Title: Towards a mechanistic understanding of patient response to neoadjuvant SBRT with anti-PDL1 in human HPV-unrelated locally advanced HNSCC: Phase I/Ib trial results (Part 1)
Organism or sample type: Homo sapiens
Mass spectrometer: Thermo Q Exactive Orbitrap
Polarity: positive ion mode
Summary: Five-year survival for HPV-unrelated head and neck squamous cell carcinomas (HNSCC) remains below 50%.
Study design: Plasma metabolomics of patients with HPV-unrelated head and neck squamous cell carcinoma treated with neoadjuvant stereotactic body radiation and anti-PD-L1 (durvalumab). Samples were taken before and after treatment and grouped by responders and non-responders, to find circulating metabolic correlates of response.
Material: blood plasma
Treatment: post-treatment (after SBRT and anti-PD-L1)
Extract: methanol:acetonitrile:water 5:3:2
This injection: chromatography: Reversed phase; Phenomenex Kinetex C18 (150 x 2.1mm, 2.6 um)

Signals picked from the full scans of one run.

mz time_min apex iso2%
216.981 3.83 1.4e5 -
160.984 3.83 1.4e5 -
524.371 3.83 1.4e5 -
176.953 3.83 1.4e5 -
191.014 3.83 1.3e5 -
195.020 3.83 1.1e5 -
166.004 3.83 1.0e5 -
142.991 3.83 9.4e4 -
224.988 3.84 2.5e5 -
380.256 3.84 1.5e5 -
116.524 3.84 3.5e5 -
70.992 3.84 6.8e4 -
91.006 3.85 3.2e5 -
168.999 3.85 2.5e5 -
100.012 3.85 1.7e5 -
90.009 3.85 1.5e5 -
119.014 3.85 1.4e5 -
108.523 3.85 1.2e5 -
143.959 3.85 1.2e5 -
95.061 3.85 1.1e5 -
83.486 3.85 1.1e5 -
82.639 3.85 1.1e5 -
75.101 3.85 1.1e5 -
131.024 3.85 1.0e5 -
198.010 3.85 8.8e4 -
178.949 3.85 7.9e4 -
171.959 3.85 7.3e4 -
238.004 3.85 6.4e4 -
142.967 3.85 5.8e4 -
166.954 3.85 5.8e4 -
218.978 3.85 5.6e4 -
99.513 3.85 2.5e5 -
125.530 3.85 1.8e5 -
192.976 3.85 1.0e5 -
194.975 3.85 6.8e4 -
130.159 3.86 6.0e4 -
227.015 3.86 5.1e4 -
82.066 3.87 1.3e5 -
239.118 3.87 6.1e4 -
133.033 3.87 2.0e5 -
137.037 3.87 1.2e5 -
110.072 3.87 7.1e4 -
169.997 3.87 5.1e4 -
102.067 3.88 2.1e5 -
85.077 3.88 1.5e5 -
156.984 3.88 8.4e4 -
140.070 3.88 7.0e4 -
112.087 3.88 6.3e4 -
99.532 3.88 5.5e4 -
111.092 3.88 5.3e4 -
338.341 3.89 7.1e4 -
568.339 3.89 2.1e5 -
659.834 3.89 9.1e4 -
102.075 3.89 7.2e4 -
151.061 3.89 7.1e4 -
117.960 3.90 1.1e5 -
171.076 3.90 1.1e5 -
192.062 3.90 8.4e4 -
166.064 3.90 5.7e4 -
123.044 3.90 5.2e4 -
118.050 3.90 4.4e4 -
342.015 3.91 5.4e4 -
559.130 3.91 5.3e4 -
103.956 3.91 4.5e4 -
153.127 3.91 4.2e4 -
494.323 3.91 4.1e4 -
656.225 3.92 1.1e5 -
98.985 3.92 1.1e5 -
140.070 3.92 9.1e4 -
131.053 3.92 6.4e4 -
170.117 3.92 5.0e4 -
89.060 3.92 4.8e4 -
125.096 3.92 4.7e4 -
447.117 3.92 4.4e4 -
311.633 3.92 4.1e4 -
99.014 3.92 1.2e5 -
112.087 3.92 4.8e4 -
149.071 3.93 1.7e5 -
217.104 3.93 9.3e4 -
194.117 3.93 7.1e4 -
485.112 3.94 5.9e4 -
115.051 3.94 4.7e4 -
346.009 3.94 3.1e5 -
83.040 3.94 1.0e5 -
657.225 3.94 6.5e4 -
184.933 3.94 5.2e4 -
264.090 3.94 4.5e4 -
242.022 3.95 2.0e5 -
96.961 3.95 1.3e5 -
129.536 3.95 9.8e4 -
83.487 3.95 8.5e4 -
557.174 3.95 6.2e4 -
121.040 3.95 6.2e4 -
322.077 3.95 5.5e4 -
297.242 3.95 5.2e4 -
135.992 3.95 5.2e4 -
126.066 3.95 4.9e4 -
157.134 3.95 4.6e4 -
330.915 3.95 1.4e5 -
90.008 3.95 1.4e5 -
